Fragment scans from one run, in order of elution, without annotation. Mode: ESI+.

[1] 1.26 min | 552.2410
116.9665;102, 184.0800;110, 195.0368;1000, 274.2731;296, 358.2132;729, 494.3265;245, 494.3388;231, 535.4089;90, 552.2365;114

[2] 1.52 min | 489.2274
59.0625;259, 105.0683;52, 195.0355;63, 217.0221;31, 237.0826;35, 249.1205;38, 295.1158;24, 369.1785;40, 383.1387;41, 409.1776;32, 428.9067;29, 471.3503;30, 472.3607;30, 489.2256;1000

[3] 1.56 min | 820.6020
89.0610;6, 133.0866;22, 177.1143;20, 221.1390;8, 459.2474;25, 483.2459;9, 496.3390;16, 518.3207;175, 542.3205;87, 591.3641;9, 635.3865;105, 803.5715;25, 817.9694;8, 820.5997;1000

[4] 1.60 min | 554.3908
184.0735;407, 478.3321;41, 496.3386;1000, 554.3907;114

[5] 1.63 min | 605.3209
59.0633;66, 184.0742;47, 217.0183;43, 279.0936;11, 317.1722;12, 411.0408;32, 485.1786;10, 485.2981;35, 543.1384;16, 545.1268;16, 546.3401;16, 546.3649;11, 547.3567;276, 605.3225;1000

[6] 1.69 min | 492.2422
59.0632;135, 195.0366;43, 251.0463;207, 307.1071;264, 363.1726;824, 384.2370;40, 392.7520;77, 419.2386;501, 475.2961;1000, 492.2413;330

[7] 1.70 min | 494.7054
86.1018;49, 104.1055;108, 183.0483;214, 184.0731;788, 229.0049;320, 299.3279;91, 300.2822;366, 311.2589;466, 435.1690;881, 477.2192;1000, 477.3040;808

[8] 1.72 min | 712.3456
459.2464;244, 518.3219;1000, 712.3450;102

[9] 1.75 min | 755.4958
184.0700;42, 459.2489;183, 460.2563;176, 496.3390;837, 497.3401;240, 497.3614;59, 518.3187;1000, 519.3287;414, 599.4361;67, 755.4932;735

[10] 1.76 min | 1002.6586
104.1109;20, 459.2560;10, 478.3253;26, 496.3244;20, 496.3462;104, 497.3398;21, 518.3237;78, 534.2965;13, 748.2960;9, 755.0084;21, 910.5567;21, 991.6710;281, 992.6801;11, 1002.6595;1000

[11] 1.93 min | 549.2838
59.0639;615, 162.9516;236, 184.0786;940, 185.0760;105, 185.0853;189, 195.0344;1000, 336.1838;85, 437.1922;290, 490.2373;307, 532.1930;924, 532.2191;213

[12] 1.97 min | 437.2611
59.0627;266, 195.0351;47, 221.0828;40, 256.9628;294, 316.9879;100, 319.1956;1000, 337.1961;50, 337.2111;78, 360.1349;38, 377.1484;92, 377.2408;201, 379.2188;153, 420.1798;41, 420.3340;41

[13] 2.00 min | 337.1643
112.9896;180, 122.9748;296, 151.0961;438, 156.9826;223, 170.9962;660, 185.0124;565, 197.0088;208, 201.0406;168, 204.9839;170, 225.0400;334, 239.0578;311, 279.0914;545, 319.1951;1000, 320.2982;611

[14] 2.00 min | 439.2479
263.1324;39, 319.1953;1000, 337.2070;146, 379.2174;199, 422.3585;37, 439.2489;146

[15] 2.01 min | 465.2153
119.0917;74, 129.0718;46, 149.0496;66, 165.0473;70, 167.0670;53, 197.0749;95, 220.1198;403, 223.1375;61, 235.1489;1000, 237.1610;136, 281.1056;170, 299.1197;129, 313.1480;48, 331.1487;773

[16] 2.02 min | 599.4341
179.1092;37, 219.1758;63, 319.1958;1000, 337.2079;182, 364.1935;32, 372.2349;40, 470.2361;38, 526.2850;51, 539.2311;39

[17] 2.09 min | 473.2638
59.0637;138, 116.9677;49, 134.9766;10, 177.0234;8, 195.0376;97, 201.0522;20, 279.0965;87, 293.0154;14, 327.2938;11, 353.2325;34, 399.0600;8, 399.0809;12, 415.1070;27, 473.2683;1000

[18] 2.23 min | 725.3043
116.9677;105, 195.0350;1000, 237.0769;144, 531.2761;45, 725.3027;795

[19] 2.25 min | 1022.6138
433.1544;158, 492.3435;1000, 534.2754;308, 1022.6089;92

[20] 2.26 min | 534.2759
244.9991;62, 321.0312;60, 377.0932;232, 433.1533;1000, 489.2240;87, 534.2774;511

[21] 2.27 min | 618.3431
70.0654;25, 88.0770;124, 119.0839;89, 133.0598;52, 199.1043;32, 263.1262;49, 307.1135;40, 397.2021;116, 531.2843;369, 576.4517;73, 576.4788;36, 618.3459;1000

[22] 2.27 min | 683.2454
116.9671;64, 134.9777;29, 195.0360;945, 427.0119;135, 623.4496;36, 683.2491;1000

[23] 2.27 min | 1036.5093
119.0859;36, 397.2023;78, 411.1771;33, 489.2141;33, 531.2736;1000, 548.3004;403, 1036.5139;295

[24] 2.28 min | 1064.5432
411.1755;47, 531.2773;410, 551.4383;95, 552.4452;45, 576.3314;1000, 1064.5330;38

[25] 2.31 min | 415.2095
295.1956;1000, 313.2064;232, 355.2168;220, 373.2271;39, 415.2102;195

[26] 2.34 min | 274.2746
59.0653;32, 109.1055;22, 168.9975;107, 193.1634;86, 239.2002;32, 256.1266;99, 257.2063;133, 257.2505;265, 274.2778;1000

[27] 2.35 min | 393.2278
149.0210;451, 149.0279;626, 167.0401;273, 358.2233;1000, 376.2672;410

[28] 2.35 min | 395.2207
89.0594;70, 156.9791;129, 158.9977;81, 170.9955;96, 173.0099;91, 187.0241;72, 195.1225;297, 196.1273;204, 313.1665;1000, 331.1729;151, 354.1920;411, 372.1991;196, 378.3306;352, 395.2181;201

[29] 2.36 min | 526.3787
86.0972;25, 125.0015;21, 184.0733;520, 185.0775;238, 186.0802;171, 327.2039;37, 327.2255;16, 453.1230;30, 508.3754;57, 509.1877;101, 509.4080;34, 526.3786;1000

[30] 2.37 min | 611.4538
195.0358;72, 295.1941;1000, 313.2073;352, 355.2157;81, 431.1125;95, 490.2297;101, 491.1239;38, 491.2291;76, 509.2360;52, 510.2063;39, 551.1937;81, 551.4338;776, 569.4726;55, 594.4703;42

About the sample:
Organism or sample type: Homo sapiens
Time: baseline
Material: serum
Treatment: before aromatase inhibitor therapy
Clinical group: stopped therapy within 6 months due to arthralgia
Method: positive mode
Project: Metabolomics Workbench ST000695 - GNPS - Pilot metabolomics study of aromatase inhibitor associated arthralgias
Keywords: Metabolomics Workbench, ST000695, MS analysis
